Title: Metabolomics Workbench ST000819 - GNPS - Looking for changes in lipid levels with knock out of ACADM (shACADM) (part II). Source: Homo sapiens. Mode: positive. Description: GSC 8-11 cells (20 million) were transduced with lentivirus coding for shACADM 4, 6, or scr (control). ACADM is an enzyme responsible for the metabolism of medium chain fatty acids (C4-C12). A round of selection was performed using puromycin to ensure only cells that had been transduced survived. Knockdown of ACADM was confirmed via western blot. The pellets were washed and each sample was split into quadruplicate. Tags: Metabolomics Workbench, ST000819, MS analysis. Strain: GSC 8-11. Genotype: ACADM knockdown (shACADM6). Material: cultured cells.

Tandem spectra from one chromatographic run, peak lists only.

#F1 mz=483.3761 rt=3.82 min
BEGIN PEAKS
89.0589[48]
133.0853[90]
340.2083[102]
353.2144[65]
371.2211[37]
415.2527[45]
448.3888[44]
466.3842[40]
474.8600[372]
483.3712[1000]
END PEAKS

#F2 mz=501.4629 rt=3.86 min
BEGIN PEAKS
59.0623[28]
88.0774[47]
88.1138[865]
111.0910[58]
441.3236[46]
443.3460[20]
483.3442[32]
484.3557[62]
501.4617[1000]
END PEAKS

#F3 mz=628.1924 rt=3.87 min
BEGIN PEAKS
223.0628[233]
266.9986[152]
281.0509[164]
297.0835[85]
341.0178[147]
355.0692[822]
371.1014[1000]
429.0874[137]
445.1206[262]
628.1934[773]
END PEAKS

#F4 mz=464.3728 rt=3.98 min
BEGIN PEAKS
74.0988[476]
171.1376[19]
223.0630[18]
355.0756[19]
423.3271[18]
429.3718[49]
446.3708[128]
447.1097[26]
447.3889[19]
464.3718[1000]
END PEAKS

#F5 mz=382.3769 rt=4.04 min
BEGIN PEAKS
59.0632[1000]
88.1128[81]
102.0931[25]
324.3351[24]
347.2868[20]
365.1480[22]
365.2294[35]
365.2816[32]
365.3474[33]
382.3786[706]
END PEAKS

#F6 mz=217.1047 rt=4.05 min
BEGIN PEAKS
59.0615[48]
59.0676[59]
98.9760[173]
147.1119[34]
155.0747[42]
157.0271[77]
158.0098[105]
175.9838[34]
200.1488[40]
217.1056[1000]
END PEAKS

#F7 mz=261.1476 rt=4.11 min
BEGIN PEAKS
98.9757[1000]
99.9812[343]
140.0018[163]
141.0072[305]
158.9932[367]
159.0318[319]
160.0002[302]
160.0334[273]
201.0168[156]
201.0616[273]
END PEAKS

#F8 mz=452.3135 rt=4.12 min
BEGIN PEAKS
59.0669[182]
88.1132[176]
239.1483[1000]
265.1841[447]
266.1438[122]
294.1871[299]
417.3293[255]
435.2645[104]
435.3440[416]
435.3652[650]
END PEAKS

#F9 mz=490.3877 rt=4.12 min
BEGIN PEAKS
83.0893[46]
88.1098[47]
100.1126[501]
149.0291[29]
207.1040[89]
391.2863[85]
395.2185[38]
445.3544[51]
473.3987[205]
490.3870[1000]
END PEAKS

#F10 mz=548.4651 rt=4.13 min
BEGIN PEAKS
88.1140[180]
183.1370[16]
315.2254[62]
317.1094[31]
383.3338[68]
489.2667[38]
530.4151[100]
531.3890[40]
548.4632[1000]
END PEAKS

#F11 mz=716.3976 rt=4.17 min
BEGIN PEAKS
119.0867[124]
285.1687[107]
358.3097[32]
431.2349[159]
563.2784[83]
565.2990[398]
601.5239[92]
699.3716[786]
699.5002[56]
716.4008[1000]
END PEAKS

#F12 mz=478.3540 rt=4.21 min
BEGIN PEAKS
88.0763[24]
88.1132[1000]
383.3308[20]
401.3443[23]
443.3496[52]
461.3631[153]
END PEAKS

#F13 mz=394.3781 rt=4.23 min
BEGIN PEAKS
59.0631[1000]
149.0219[106]
150.0227[65]
151.0294[339]
152.0314[170]
195.1196[165]
293.1770[64]
377.2890[89]
377.3301[227]
394.3762[961]
END PEAKS

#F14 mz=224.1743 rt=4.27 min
BEGIN PEAKS
84.0817[135]
123.0555[164]
140.0838[221]
141.1398[112]
149.0289[123]
182.0933[159]
182.1247[151]
207.1241[174]
207.1540[145]
224.1739[1000]
END PEAKS

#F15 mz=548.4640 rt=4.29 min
BEGIN PEAKS
88.0756[8]
88.1142[333]
181.0833[10]
360.3276[27]
383.3375[7]
390.3238[17]
458.2853[110]
458.3236[7]
518.3130[27]
548.4651[1000]
END PEAKS

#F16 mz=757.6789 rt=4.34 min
BEGIN PEAKS
360.3228[222]
390.3329[1000]
757.6755[187]
END PEAKS

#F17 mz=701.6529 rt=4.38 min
BEGIN PEAKS
184.0741[847]
361.3232[929]
362.3342[1000]
363.3322[820]
364.3225[259]
399.2338[325]
628.2529[714]
666.5179[490]
684.5215[355]
701.6562[431]
END PEAKS

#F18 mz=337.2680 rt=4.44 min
BEGIN PEAKS
59.0641[163]
133.0930[20]
163.1460[43]
208.1855[98]
279.0885[529]
303.3175[30]
320.3006[91]
321.3105[304]
337.2722[1000]
END PEAKS

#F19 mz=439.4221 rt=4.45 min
BEGIN PEAKS
60.0481[55]
102.0926[1000]
102.1285[44]
303.3025[28]
321.3150[46]
338.3406[421]
439.4239[500]
END PEAKS

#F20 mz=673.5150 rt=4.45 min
BEGIN PEAKS
135.1205[17]
184.0716[384]
301.2872[44]
319.3033[55]
321.3120[33]
336.3260[142]
338.3411[128]
638.6230[19]
656.6325[57]
673.5225[1000]
END PEAKS

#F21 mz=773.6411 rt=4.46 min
BEGIN PEAKS
376.2884[117]
436.3085[1000]
773.6436[688]
END PEAKS

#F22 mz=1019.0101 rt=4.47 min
BEGIN PEAKS
343.3492[35]
344.3499[979]
681.6839[1000]
1019.0158[266]
END PEAKS

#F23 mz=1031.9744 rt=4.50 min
BEGIN PEAKS
357.3170[138]
525.9819[643]
526.4870[51]
579.5340[126]
694.4383[58]
694.6473[1000]
863.3138[783]
863.8061[57]
1014.7979[96]
1031.9847[524]
END PEAKS

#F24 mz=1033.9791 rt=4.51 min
BEGIN PEAKS
366.1456[641]
521.5225[386]
657.2325[442]
658.2216[392]
659.2389[526]
864.6235[536]
1010.7119[579]
1017.0239[965]
1025.5511[1000]
1033.9878[575]
END PEAKS

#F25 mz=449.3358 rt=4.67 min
BEGIN PEAKS
59.0639[484]
139.0761[11]
449.3368[1000]
END PEAKS

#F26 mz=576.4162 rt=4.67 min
BEGIN PEAKS
88.1140[222]
165.0898[84]
257.1076[42]
275.1212[47]
383.3257[42]
429.3719[83]
430.3797[118]
541.4283[59]
559.3788[34]
576.4164[1000]
END PEAKS

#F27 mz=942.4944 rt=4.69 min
BEGIN PEAKS
204.0833[109]
366.1389[292]
520.5161[192]
657.2197[188]
657.2430[367]
731.2704[120]
844.6168[325]
862.6193[289]
862.6403[144]
942.4968[1000]
END PEAKS

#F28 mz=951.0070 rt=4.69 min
BEGIN PEAKS
366.1436[376]
520.5068[337]
569.2252[203]
657.2321[1000]
844.6083[369]
862.5952[237]
862.6216[540]
942.4719[161]
942.4973[292]
951.0078[267]
END PEAKS

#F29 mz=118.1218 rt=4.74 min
BEGIN PEAKS
58.0681[246]
59.0759[59]
72.0824[175]
74.0634[46]
86.0979[1000]
100.1144[77]
101.1222[135]
118.1247[916]
END PEAKS

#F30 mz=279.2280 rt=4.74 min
BEGIN PEAKS
88.1129[160]
98.9759[711]
149.0226[1000]
158.9974[490]
159.0331[417]
173.0505[79]
201.0456[760]
205.0835[106]
219.0529[185]
219.0907[134]
END PEAKS

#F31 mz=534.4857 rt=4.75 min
BEGIN PEAKS
88.1139[793]
447.3826[357]
534.4866[1000]
END PEAKS

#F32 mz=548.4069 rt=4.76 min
BEGIN PEAKS
101.1071[20]
102.1286[168]
376.3911[187]
394.4028[99]
447.3835[328]
448.3831[23]
449.3845[49]
474.3605[26]
530.3907[117]
548.4064[1000]
END PEAKS

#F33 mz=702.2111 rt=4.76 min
BEGIN PEAKS
184.0718[963]
223.0620[113]
281.0481[104]
341.0159[241]
355.0671[443]
371.0999[412]
429.0873[312]
445.1217[318]
667.1838[109]
702.2091[1000]
END PEAKS

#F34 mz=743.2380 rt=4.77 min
BEGIN PEAKS
59.0626[56]
59.0690[27]
184.0772[55]
491.2756[35]
560.4501[25]
743.2348[1000]
END PEAKS

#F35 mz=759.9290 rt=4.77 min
BEGIN PEAKS
204.0855[312]
264.2685[410]
274.0916[894]
292.1030[537]
366.1402[594]
520.5082[1000]
614.3828[220]
657.2365[378]
682.5625[262]
759.9263[626]
END PEAKS

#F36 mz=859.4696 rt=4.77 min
BEGIN PEAKS
184.0708[21]
413.2657[1000]
441.3020[68]
469.3645[74]
599.4932[132]
789.8899[31]
797.3525[23]
801.5076[92]
801.5596[59]
859.4787[405]
END PEAKS

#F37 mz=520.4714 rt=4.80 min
BEGIN PEAKS
59.0637[97]
74.0984[356]
102.1281[148]
252.2712[148]
264.2689[1000]
282.2814[110]
447.3859[469]
490.4987[123]
502.4980[147]
503.2982[381]
END PEAKS

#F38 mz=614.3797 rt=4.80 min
BEGIN PEAKS
138.0567[143]
204.0813[106]
264.2677[282]
366.1380[133]
502.4964[103]
520.4997[84]
538.5277[76]
579.3874[78]
605.3817[147]
614.3799[1000]
END PEAKS

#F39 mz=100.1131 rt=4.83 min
BEGIN PEAKS
53.0413[119]
55.0583[916]
55.0829[32]
56.9670[66]
58.0644[41]
59.0619[63]
69.0373[41]
72.0848[37]
83.0884[750]
100.1139[1000]
END PEAKS

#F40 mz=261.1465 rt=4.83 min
BEGIN PEAKS
88.1092[103]
98.9754[1000]
99.9802[285]
140.0005[100]
141.0026[214]
158.9943[349]
159.0346[197]
160.0377[119]
201.0628[111]
261.1430[137]
END PEAKS

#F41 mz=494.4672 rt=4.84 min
BEGIN PEAKS
59.0632[206]
74.0950[29]
88.1132[79]
102.1284[125]
103.1323[33]
179.1035[34]
449.3921[169]
453.3860[107]
477.2865[28]
494.4643[1000]
END PEAKS

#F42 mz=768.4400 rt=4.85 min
BEGIN PEAKS
204.0857[257]
274.0901[788]
292.1008[493]
366.1381[484]
454.1527[267]
520.5081[699]
614.3824[300]
657.2324[393]
682.5541[252]
759.9229[1000]
END PEAKS

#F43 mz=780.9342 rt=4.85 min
BEGIN PEAKS
138.0540[158]
184.0717[759]
316.1042[337]
334.1143[219]
366.1436[234]
520.4995[666]
650.4315[178]
700.5827[185]
722.5274[1000]
780.9346[865]
END PEAKS

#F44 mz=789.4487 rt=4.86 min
BEGIN PEAKS
316.1008[159]
335.2577[190]
337.2726[969]
338.2758[1000]
339.2909[190]
340.2939[166]
364.2911[169]
754.5088[296]
772.5175[829]
780.9316[224]
END PEAKS

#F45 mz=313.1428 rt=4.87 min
BEGIN PEAKS
59.0606[38]
91.0551[899]
101.1106[34]
149.0235[1000]
170.1129[49]
205.0890[256]
239.0733[67]
296.1906[139]
296.2461[43]
313.1445[536]
END PEAKS

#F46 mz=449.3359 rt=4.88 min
BEGIN PEAKS
59.0638[426]
431.3766[15]
431.3956[15]
449.3377[1000]
END PEAKS

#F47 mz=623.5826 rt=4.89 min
BEGIN PEAKS
59.0628[75]
118.1264[5]
210.1819[18]
227.2076[11]
286.2480[153]
337.2812[31]
530.4819[9]
545.2819[6]
547.5203[131]
623.5794[1000]
END PEAKS

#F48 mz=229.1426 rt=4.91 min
BEGIN PEAKS
59.0615[371]
124.0747[358]
127.9496[1000]
128.0740[682]
141.0891[382]
150.0662[689]
170.9694[630]
171.0983[421]
187.1437[550]
194.1581[840]
END PEAKS

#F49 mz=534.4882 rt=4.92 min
BEGIN PEAKS
88.0796[13]
88.1132[451]
439.1225[10]
447.3808[153]
447.4038[30]
534.4869[1000]
END PEAKS

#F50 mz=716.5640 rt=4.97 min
BEGIN PEAKS
155.1054[43]
184.0744[66]
383.2430[883]
467.3720[1000]
533.4484[126]
639.4750[73]
657.4527[123]
681.5302[405]
698.5488[67]
698.5753[48]
END PEAKS

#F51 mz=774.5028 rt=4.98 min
BEGIN PEAKS
146.9820[7]
184.0730[23]
569.4586[10]
591.4378[101]
715.4327[107]
774.5060[1000]
END PEAKS

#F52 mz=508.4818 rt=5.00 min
BEGIN PEAKS
59.0639[258]
100.1106[23]
118.0816[28]
118.1220[215]
450.4108[90]
463.3647[61]
473.2882[61]
490.3870[19]
491.3053[125]
508.4819[1000]
END PEAKS

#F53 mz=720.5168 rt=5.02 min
BEGIN PEAKS
149.0240[9]
184.0726[150]
468.3058[82]
496.3345[27]
605.5531[14]
662.5081[377]
720.5154[1000]
END PEAKS

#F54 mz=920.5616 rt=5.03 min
BEGIN PEAKS
577.5173[1000]
903.5312[669]
920.5630[136]
END PEAKS

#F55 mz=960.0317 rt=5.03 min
BEGIN PEAKS
204.0833[198]
366.1363[710]
512.1954[919]
520.5076[588]
658.2536[587]
844.6082[487]
862.6240[950]
943.0034[1000]
951.5133[857]
960.0330[314]
END PEAKS

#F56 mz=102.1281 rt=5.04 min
BEGIN PEAKS
57.0738[15]
58.0685[173]
60.0484[687]
60.0844[206]
72.0823[18]
74.0992[87]
102.1292[1000]
END PEAKS

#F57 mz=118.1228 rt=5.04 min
BEGIN PEAKS
58.0681[196]
59.0768[62]
72.0833[144]
74.0633[38]
86.0979[871]
100.1127[76]
101.0607[22]
101.1203[106]
118.1229[1000]
END PEAKS

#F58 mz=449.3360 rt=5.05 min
BEGIN PEAKS
59.0640[614]
403.3908[34]
431.3694[19]
431.3946[37]
449.3376[1000]
END PEAKS

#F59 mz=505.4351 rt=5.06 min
BEGIN PEAKS
59.0635[219]
217.1233[8]
231.1389[11]
425.3629[7]
427.3558[51]
447.3755[21]
487.3817[130]
503.8137[10]
503.8464[16]
505.4367[1000]
END PEAKS

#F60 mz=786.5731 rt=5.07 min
BEGIN PEAKS
184.0729[136]
597.4844[25]
701.4963[70]
728.5204[1000]
786.5659[417]
END PEAKS
